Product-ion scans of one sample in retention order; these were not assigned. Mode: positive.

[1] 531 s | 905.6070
140.068:4%
158.962:11%
200.952:5%
226.950:21%
307.256:7%
362.923:4%
430.911:6%
773.563:4%
837.847:5%
881.536:10%
881.862:6%
882.201:6%
903.603:9%
905.611:100%

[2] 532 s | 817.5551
793.485:1%
793.817:1%
817.556:100%

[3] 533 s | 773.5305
307.259:1%
771.517:1%
773.530:100%

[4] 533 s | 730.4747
307.259:60%
710.104:100%
710.435:74%
728.459:67%

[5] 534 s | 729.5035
729.503:100%

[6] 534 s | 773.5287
226.948:3%
307.259:1%
708.462:1%
749.452:1%
749.791:1%
750.130:1%
754.126:1%
754.464:1%
754.808:1%
769.811:2%
770.135:1%
770.469:1%
771.520:1%
773.529:100%

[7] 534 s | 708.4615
200.950:4%
232.906:2%
307.260:4%
337.306:18%
338.311:6%
673.438:1%
685.772:1%
705.436:4%
705.760:1%
705.943:2%
706.445:4%
706.669:1%
706.936:2%
708.461:100%

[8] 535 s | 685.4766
307.259:1%
683.408:1%
685.477:100%

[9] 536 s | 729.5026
200.950:3%
254.892:1%
307.257:4%
308.262:1%
320.862:2%
456.834:1%
664.437:2%
685.426:2%
710.102:2%
710.439:3%
711.115:1%
726.128:2%
727.474:3%
729.503:100%

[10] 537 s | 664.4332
200.949:7%
226.949:4%
307.263:4%
598.392:3%
641.397:2%
641.730:2%
642.068:2%
648.640:2%
649.135:2%
661.409:6%
661.898:5%
662.412:4%
662.911:4%
664.432:100%

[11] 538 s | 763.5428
158.962:5%
216.919:5%
226.948:13%
352.900:3%
669.378:3%
730.472:5%
730.975:8%
731.474:3%
739.451:13%
739.788:14%
740.120:11%
740.447:4%
761.473:5%
763.542:100%

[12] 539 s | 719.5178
174.952:1%
200.949:1%
310.928:1%
320.856:1%
378.907:1%
686.444:3%
686.949:2%
687.450:1%
695.424:1%
695.759:1%
696.097:1%
716.445:1%
717.495:1%
719.517:100%

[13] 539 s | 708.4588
133.082:1%
158.962:2%
200.947:4%
226.946:2%
307.256:3%
666.082:2%
675.415:3%
676.425:2%
676.928:2%
705.435:4%
705.945:2%
706.447:2%
706.939:2%
708.458:100%

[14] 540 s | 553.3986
128.949:3%
158.960:7%
216.919:4%
226.947:5%
550.620:9%
551.636:4%
553.396:100%

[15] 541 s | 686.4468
140.067:4%
158.962:7%
200.954:3%
216.918:4%
226.947:5%
307.259:3%
654.410:5%
654.914:5%
666.083:4%
666.411:7%
683.414:7%
684.436:8%
684.916:4%
686.446:100%

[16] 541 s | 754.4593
218.917:4%
226.945:4%
307.256:7%
654.713:6%
655.044:12%
655.380:5%
710.099:4%
710.436:7%
710.770:7%
750.958:7%
751.470:10%
751.979:5%
752.484:24%
754.459:100%

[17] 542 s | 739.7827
200.949:6%
216.923:3%
226.949:5%
640.032:7%
640.368:6%
640.705:4%
641.050:3%
695.421:5%
695.756:5%
696.095:5%
708.462:5%
708.960:4%
724.783:3%
739.783:100%

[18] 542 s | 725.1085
158.961:2%
200.948:2%
226.944:3%
307.258:4%
321.234:2%
625.361:8%
625.693:7%
626.026:5%
626.358:2%
680.748:3%
681.085:3%
721.470:2%
723.451:2%
725.109:100%

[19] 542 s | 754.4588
200.947:2%
216.918:3%
226.949:6%
307.258:3%
497.336:3%
654.708:6%
655.041:7%
710.094:11%
710.436:15%
710.768:5%
751.471:11%
751.977:6%
752.485:20%
754.459:100%

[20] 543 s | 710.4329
200.948:7%
216.919:2%
226.947:2%
307.257:4%
497.335:3%
610.689:11%
611.019:8%
611.349:3%
676.433:4%
676.921:5%
707.443:12%
707.948:3%
708.458:37%
710.434:100%

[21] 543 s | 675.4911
158.960:11%
200.949:100%
216.920:8%
226.948:11%
307.257:12%
321.236:8%
336.922:22%
642.418:29%
642.925:12%
643.425:19%
651.394:12%
651.740:8%
652.064:11%
672.425:9%

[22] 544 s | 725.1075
200.945:2%
226.949:2%
307.259:2%
497.337:2%
625.357:7%
625.692:6%
626.024:3%
626.693:2%
680.744:4%
681.081:3%
681.415:2%
681.750:2%
723.449:2%
725.107:100%

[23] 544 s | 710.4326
200.946:4%
307.260:4%
310.829:2%
310.920:3%
610.679:8%
611.018:9%
611.346:3%
666.073:3%
666.412:3%
706.937:3%
707.442:11%
707.958:3%
708.456:20%
710.432:100%

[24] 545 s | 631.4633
128.958:3%
158.960:6%
200.953:4%
226.945:20%
227.191:4%
294.865:6%
413.259:4%
608.040:3%
628.386:6%
628.881:3%
631.461:100%

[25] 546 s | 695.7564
158.960:4%
216.919:3%
226.946:7%
307.258:3%
352.895:3%
413.256:2%
453.310:3%
497.333:4%
541.363:4%
596.005:4%
596.341:3%
596.682:3%
651.737:2%
695.756:100%

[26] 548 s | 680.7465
158.960:3%
200.947:8%
216.921:5%
226.945:4%
453.311:5%
497.336:8%
498.343:3%
541.363:4%
585.388:5%
636.720:3%
637.058:5%
637.383:3%
656.064:3%
680.746:100%

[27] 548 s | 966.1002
158.961:1%
200.946:1%
226.945:3%
307.256:4%
308.257:1%
352.909:1%
488.887:1%
816.474:3%
816.975:3%
899.560:4%
900.060:3%
900.563:3%
901.067:1%
966.100:100%

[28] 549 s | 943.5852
200.947:1%
226.948:2%
307.258:4%
336.925:1%
794.464:4%
794.965:4%
795.472:1%
877.546:5%
878.052:6%
878.555:5%
879.045:1%
906.575:1%
907.060:1%
943.585:100%

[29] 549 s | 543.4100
158.957:3%
184.885:3%
200.947:42%
216.920:3%
226.876:2%
226.946:4%
252.869:3%
256.252:3%
311.290:4%
320.858:3%
540.520:3%
541.403:2%
543.411:100%

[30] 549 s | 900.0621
199.163:2%
216.915:1%
226.945:4%
227.194:3%
307.255:3%
750.437:6%
750.941:4%
751.441:2%
833.519:1%
862.541:1%
863.039:1%
897.539:1%
898.559:1%
900.061:100%

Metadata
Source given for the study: Marine Sediment
Acquired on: impact
Extract: 50% methanol
Method: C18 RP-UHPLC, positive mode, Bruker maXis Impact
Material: marine reef sediment
Project: SEED Sediment Samples Dec 2018
Tags: Marine Sediment, Reef, Soil
